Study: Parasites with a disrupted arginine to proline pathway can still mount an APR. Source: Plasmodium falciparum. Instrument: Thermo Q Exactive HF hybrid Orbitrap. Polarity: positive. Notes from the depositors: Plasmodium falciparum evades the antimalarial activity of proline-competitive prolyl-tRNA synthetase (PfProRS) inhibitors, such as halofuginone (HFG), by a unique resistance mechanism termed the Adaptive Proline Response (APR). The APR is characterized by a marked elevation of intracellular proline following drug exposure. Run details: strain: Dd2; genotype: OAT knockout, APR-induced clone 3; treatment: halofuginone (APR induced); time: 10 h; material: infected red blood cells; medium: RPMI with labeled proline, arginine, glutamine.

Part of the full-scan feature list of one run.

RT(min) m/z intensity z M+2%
3.66 124.087 1.3e7 - -
3.66 186.222 6.4e6 - -
3.69 114.092 5.8e7 1 -
3.70 124.087 1.6e7 1 -
3.72 114.092 5.4e7 - -
3.73 124.087 2.0e7 - -
3.73 198.185 4.1e6 - -
3.74 114.092 5.1e7 - -
3.74 214.090 1.4e7 - -
3.75 124.087 2.2e7 - -
3.76 124.087 2.0e7 1 -
3.77 186.222 7.6e6 - -
3.80 124.087 2.2e7 - -
3.82 214.090 1.4e7 - -
3.83 124.087 2.2e7 1 -
3.84 198.185 3.9e6 - -
3.85 124.087 2.3e7 1 -
3.87 214.090 1.4e7 - -
3.87 114.092 6.0e6 - -
3.88 186.222 8.8e6 - -
3.89 114.092 5.9e6 - -
3.90 124.087 2.2e7 - -
3.91 186.222 8.9e6 - -
3.91 198.185 4.0e6 - -
3.92 123.056 5.0e6 - -
3.94 214.090 1.4e7 - -
3.94 114.092 3.7e6 1 -
3.95 124.087 2.2e7 - -
3.95 123.056 4.6e6 1 -
3.96 186.222 1.1e7 1 -
4.00 214.090 1.5e7 - -
4.01 124.087 2.0e7 - -
4.02 124.087 2.2e7 - -
4.05 124.087 2.1e7 - -
4.08 124.087 2.2e7 - -
4.09 198.185 3.8e6 - -
4.10 186.222 1.3e7 - -
4.11 186.222 1.5e7 1 -
4.14 124.087 2.1e7 - -
4.16 214.090 1.4e7 - -
4.18 124.087 2.1e7 - -
4.20 124.087 2.1e7 - -
4.20 198.185 3.7e6 - -
4.21 214.090 1.6e7 - -
4.23 124.087 1.9e7 - -
4.27 186.222 2.1e7 - -
4.27 124.087 1.9e7 - -
4.27 198.185 3.7e6 - -
4.28 214.090 1.8e7 - -
4.32 124.087 1.8e7 - -
4.34 214.090 1.8e7 - -
4.38 124.087 1.8e7 - -
4.38 214.090 2.1e7 1 5
4.40 187.225 4.1e6 - -
4.41 124.087 1.9e7 1 -
4.42 214.090 2.2e7 - -
4.44 187.225 3.9e6 1 -
4.46 187.225 4.7e6 - -
4.48 198.185 3.6e6 - -
4.49 186.222 3.6e7 - -
4.58 186.222 4.8e7 - -
4.59 124.087 1.5e7 - -
4.59 214.090 2.9e7 - -
4.71 130.159 3.7e6 - -
4.71 288.289 1.4e7 - -
4.72 124.087 1.0e7 1 -
4.72 214.090 3.1e7 - -
4.75 214.090 2.9e7 - -
4.79 214.090 2.9e7 - -
4.80 124.087 8.0e6 - -
4.81 130.159 5.0e6 - -
4.82 332.331 6.4e6 1 3
4.82 130.159 4.9e6 - -
4.84 304.299 9.0e6 1 3
4.87 186.222 2.0e8 1 1
4.89 124.087 6.1e6 - -
4.89 316.320 1.3e7 - -
4.89 130.159 8.4e6 - -
4.92 124.087 5.8e6 - -
4.93 288.289 5.0e7 1 -
4.94 130.159 8.3e6 - -
4.94 214.090 2.7e7 - -
4.95 124.087 5.1e6 - -
4.96 130.159 1.0e7 1 -
4.98 137.046 1.4e7 - -
4.99 124.087 4.7e6 - -
5.01 124.087 4.6e6 - -
5.01 137.046 3.4e7 1 -
5.04 124.087 4.4e6 - -
5.16 124.087 6.6e6 1 -
5.17 124.087 6.6e6 1 -
5.18 124.087 6.7e6 1 -
5.19 124.087 7.3e6 1 -
5.22 577.519 2.1e7 1 8
5.22 603.535 1.8e7 1 -
5.22 601.519 9.1e6 1 -
5.22 605.551 7.5e6 1 10
5.22 575.503 7.4e6 1 -
5.22 599.503 4.2e6 1 -
5.23 214.090 2.0e7 - -
5.26 124.087 5.2e6 - -
5.30 214.090 2.4e7 - -
5.31 198.185 3.6e6 - -
5.32 124.087 5.0e6 - -
5.33 214.090 2.3e7 - -
5.35 124.087 4.6e6 - -
5.38 124.087 4.6e6 - -
5.50 124.087 4.2e6 - -
5.51 214.090 2.5e7 - -
5.52 198.185 4.3e6 - -
5.53 124.087 3.9e6 - -
5.55 152.057 7.3e6 - -
5.56 152.057 1.3e7 - -
5.57 752.557 7.2e6 1 12
5.58 152.057 2.7e7 1 -
5.60 198.185 4.0e6 - -
5.62 768.552 6.8e6 1 12
5.62 766.537 6.4e6 1 -
5.65 214.090 2.3e7 - -
5.65 740.522 9.8e6 1 -
5.65 198.185 4.0e6 - -
5.67 744.553 1.1e7 1 -
5.67 742.538 6.7e6 1 -
5.67 746.569 5.2e6 1 11
5.71 718.537 2.2e7 1 10
5.71 716.522 1.1e7 1 -
5.73 714.506 4.7e6 1 -
5.74 198.185 3.9e6 - -
5.75 214.090 2.2e7 - -
5.76 690.506 4.3e6 1 -
5.78 214.090 2.0e7 - -
5.80 214.090 2.3e7 - -
5.86 198.185 4.2e6 - -
5.87 214.090 2.1e7 - -
5.88 288.289 8.5e6 - -
5.88 316.321 6.2e6 1 2
5.90 214.090 2.1e7 - -
5.92 288.289 2.5e7 - -
5.93 198.185 4.5e6 - -
5.94 288.289 3.0e7 1 -
5.98 198.185 4.6e6 - -
5.99 130.159 4.0e7 - -
6.01 130.159 6.3e7 1 -
6.01 186.222 5.7e7 1 1
6.02 187.225 7.5e6 1 -
6.03 130.159 6.0e7 1 -
6.03 198.185 4.5e6 1 -
6.03 131.163 4.1e6 - -
6.04 316.321 5.5e6 - -
6.05 130.159 3.8e7 - -
6.07 198.185 4.6e6 1 -
6.11 288.289 2.2e7 1 1
6.11 198.185 4.5e6 - -
6.12 530.288 4.9e6 1 4
6.18 130.159 5.8e6 - -
6.20 112.051 3.9e6 - -
6.20 214.090 2.1e7 - -
6.21 130.159 7.1e6 1 -
6.22 112.051 4.6e6 1 -
6.25 130.159 4.4e6 - -
6.26 214.090 2.2e7 - -
6.31 198.185 4.5e6 - -
6.36 214.090 2.4e7 - -
6.43 214.090 2.2e7 - -
6.44 198.185 4.4e6 1 1
6.55 214.090 2.1e7 - -
6.56 124.087 3.8e6 - -
6.58 198.185 4.4e6 - -
6.60 195.036 4.1e6 - -
6.61 124.087 4.5e6 1 -
6.62 124.087 4.6e6 1 -
6.62 214.090 2.1e7 - -
6.65 214.090 1.7e7 - -
6.70 782.568 2.4e7 1 -
6.71 780.553 6.4e6 1 -
6.73 788.614 7.7e7 1 12
6.73 786.599 6.0e7 1 -
6.73 784.584 2.6e7 - -
6.74 214.090 1.6e7 - -
6.75 785.587 1.2e7 - -
6.76 774.599 1.1e7 1 10
6.76 772.584 3.6e6 1 -
6.77 761.587 9.2e7 - -
6.79 760.583 2.1e8 - -
6.79 762.590 2.5e7 1 -
6.79 84.509 3.8e6 - -
6.79 758.568 6.2e7 1 -
6.79 84.508 6.3e6 - -
6.80 756.552 1.0e7 1 -
6.81 746.569 1.4e7 1 -
6.82 214.090 1.8e7 - -
6.83 732.553 5.1e7 1 -
6.83 748.585 4.6e6 1 12
6.84 734.568 8.8e7 1 11
6.84 730.538 7.5e6 1 -
6.85 720.553 7.5e6 1 10
6.86 214.090 1.6e7 - -
6.86 706.537 1.5e7 1 10
6.86 704.522 5.2e6 1 -
6.88 214.090 1.7e7 - -
